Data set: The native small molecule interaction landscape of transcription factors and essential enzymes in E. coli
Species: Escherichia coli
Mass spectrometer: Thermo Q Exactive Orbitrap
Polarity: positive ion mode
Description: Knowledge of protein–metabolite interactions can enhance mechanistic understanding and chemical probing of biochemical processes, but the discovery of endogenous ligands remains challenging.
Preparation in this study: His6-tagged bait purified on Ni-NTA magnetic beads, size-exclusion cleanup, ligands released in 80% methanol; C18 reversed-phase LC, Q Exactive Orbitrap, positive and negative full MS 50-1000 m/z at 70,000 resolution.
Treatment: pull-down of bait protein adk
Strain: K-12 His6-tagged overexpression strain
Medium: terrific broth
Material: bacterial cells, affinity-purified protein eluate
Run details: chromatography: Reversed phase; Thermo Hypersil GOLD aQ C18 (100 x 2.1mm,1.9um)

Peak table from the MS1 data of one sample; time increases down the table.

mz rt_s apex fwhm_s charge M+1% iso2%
240.221 308 6.0e4 17 - - -
514.252 308 5.5e4 39 - - -
342.197 309 7.4e4 23 - - -
381.190 309 6.8e4 11 - - -
118.150 309 5.4e4 11 - - -
118.020 311 5.2e4 18 - - -
329.246 317 4.4e4 8 - - -
203.242 318 8.3e4 24 - - -
224.257 320 4.2e4 10 - - -
709.184 321 5.2e4 10 - - -
368.151 325 3.8e4 11 - - -
184.888 325 3.5e4 6 - - -
181.130 327 5.7e4 22 - - -
143.154 330 4.8e4 13 - - -
459.111 331 6.9e4 56 - - -
118.225 331 4.2e4 23 - - -
232.087 332 6.4e4 37 - - -
877.818 332 5.3e4 33 - - -
352.032 337 6.1e4 11 - - -
181.100 337 4.0e4 22 - - -
192.174 339 6.7e4 20 - - -
341.996 340 6.3e4 43 - - -
525.082 340 5.2e4 19 - - -
553.129 341 5.3e4 20 - - -
218.189 342 9.0e4 20 - - -
326.053 342 7.0e4 29 - - -
181.131 344 6.4e4 28 - - -
509.139 344 5.2e4 31 - - -
364.187 344 3.9e4 15 - - -
274.909 346 8.8e4 29 - - -
220.246 346 7.5e4 70 - - -
575.110 346 5.5e4 13 - - -
208.938 348 7.7e4 11 - - -
197.164 348 6.0e4 6 - - -
224.257 348 5.1e4 15 - - -
144.138 348 4.8e4 15 - - -
186.221 349 4.3e4 9 - - -
324.169 351 5.8e4 25 - - -
204.251 353 5.9e4 27 - - -
202.216 353 5.8e4 62 - - -
156.078 355 6.6e4 32 - - -
241.230 356 5.5e4 10 - - -
377.178 359 6.1e4 9 - - -
287.232 362 7.1e4 6 - - -
156.990 364 5.5e4 31 - - -
118.225 364 5.1e4 22 - - -
156.078 365 4.9e4 6 - - -
204.251 367 8.9e4 18 - - -
514.252 367 6.5e4 29 - - -
118.093 368 4.3e4 15 - - -
381.190 370 4.0e4 9 - - -
255.219 372 7.2e4 20 - - -
470.326 372 5.3e4 10 - - -
516.315 373 7.4e4 20 - - -
117.986 373 6.1e4 96 - - -
132.138 374 6.6e4 16 - - -
302.218 377 4.6e4 11 - - -
357.144 381 6.4e4 20 - - -
445.125 382 5.7e4 19 - - -
362.133 386 6.3e4 21 - - -
202.216 388 4.8e4 9 - - -
400.109 389 7.8e4 18 - - -
381.127 389 5.9e4 26 - - -
401.108 391 6.7e4 24 - - -
120.138 393 6.9e4 29 - - -
118.151 393 5.7e4 10 - - -
329.246 394 7.2e4 58 - - -
359.134 394 7.1e4 9 - - -
484.325 396 7.8e4 10 - - -
877.818 396 6.6e4 43 - - -
118.225 397 6.1e4 20 - - -
186.221 397 5.5e4 15 - - -
516.315 399 8.0e4 9 - - -
443.124 399 5.5e4 10 - - -
218.189 402 8.2e4 25 - - -
118.020 403 6.8e4 14 - - -
445.125 406 6.4e4 16 - - -
397.110 414 6.5e4 11 - - -
152.070 417 6.1e4 10 - - -
401.109 420 7.4e4 10 - - -
118.167 420 5.5e4 9 - - -
255.219 423 8.9e4 18 - - -
180.101 423 8.1e4 10 - - -
363.132 423 7.4e4 19 - - -
362.133 430 8.5e4 27 - - -
380.128 430 6.6e4 10 - - -
164.143 433 8.2e4 10 - - -
441.371 453 8.1e4 13 - - -
121.130 474 8.6e4 12 - - -
531.434 477 8.3e4 7 - - -
518.311 480 8.3e4 18 - - -
425.375 489 7.8e4 13 - - -
